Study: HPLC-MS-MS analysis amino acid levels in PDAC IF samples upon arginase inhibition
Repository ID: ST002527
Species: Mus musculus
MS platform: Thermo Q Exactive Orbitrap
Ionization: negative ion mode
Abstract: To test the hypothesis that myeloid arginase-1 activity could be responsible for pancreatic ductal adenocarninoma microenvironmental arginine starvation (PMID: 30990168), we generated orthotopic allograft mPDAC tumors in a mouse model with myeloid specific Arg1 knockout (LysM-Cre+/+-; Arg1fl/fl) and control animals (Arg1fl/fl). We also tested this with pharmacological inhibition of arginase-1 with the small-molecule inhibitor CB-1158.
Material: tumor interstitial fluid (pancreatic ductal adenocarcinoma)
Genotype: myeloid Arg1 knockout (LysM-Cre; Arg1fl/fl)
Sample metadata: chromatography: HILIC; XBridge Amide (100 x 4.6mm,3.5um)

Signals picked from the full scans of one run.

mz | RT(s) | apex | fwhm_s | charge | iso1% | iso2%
218.067 | 498 | 1.9e5 | 10 | - | - | -
83.014 | 498 | 1.8e5 | 19 | - | - | -
99.045 | 498 | 1.4e5 | 14 | - | - | -
205.053 | 498 | 9.0e4 | 10 | - | - | -
396.110 | 498 | 8.6e4 | 7 | - | - | -
277.033 | 498 | 7.4e4 | 11 | - | - | -
179.307 | 498 | 5.2e4 | 10 | - | - | -
254.968 | 498 | 5.1e4 | 10 | - | - | -
97.029 | 498 | 4.5e4 | 11 | - | - | -
215.363 | 498 | 3.8e4 | 8 | - | - | -
345.105 | 498 | 3.2e4 | 11 | - | - | -
102.056 | 499 | 4.5e5 | 13 | - | - | -
209.030 | 499 | 4.3e5 | 14 | - | - | -
275.054 | 499 | 3.6e5 | 13 | 1 | 12 | 35
120.012 | 499 | 2.0e5 | 16 | - | - | -
95.014 | 499 | 1.9e5 | 11 | - | - | -
371.083 | 499 | 1.9e5 | 13 | - | - | -
88.849 | 499 | 1.5e5 | 13 | - | - | -
187.109 | 499 | 1.2e5 | 9 | - | - | -
172.958 | 499 | 1.1e5 | 27 | - | - | -
283.030 | 499 | 7.3e4 | 14 | - | - | -
286.060 | 499 | 7.2e4 | 13 | - | - | -
152.986 | 499 | 7.2e4 | 7 | - | - | -
150.049 | 499 | 5.9e4 | 10 | - | - | -
155.046 | 499 | 4.9e4 | 24 | - | - | -
89.082 | 499 | 3.6e4 | 22 | - | - | -
224.086 | 499 | 3.4e4 | 19 | - | - | -
366.109 | 501 | 2.5e5 | 11 | - | - | -
92.035 | 501 | 1.7e5 | 60 | - | - | -
222.062 | 501 | 1.3e5 | 13 | - | - | -
134.943 | 501 | 8.2e4 | 23 | - | - | -
197.007 | 501 | 7.4e4 | 7 | - | - | -
140.986 | 501 | 7.2e4 | 20 | - | - | -
88.012 | 501 | 5.8e4 | 28 | - | - | -
116.929 | 501 | 5.5e4 | 14 | - | - | -
178.076 | 501 | 5.4e4 | 7 | - | - | -
325.114 | 501 | 5.2e4 | 10 | - | - | -
212.981 | 501 | 5.0e4 | 6 | - | - | -
214.701 | 501 | 3.7e4 | 10 | - | - | -
215.024 | 502 | 2.0e5 | 10 | - | - | -
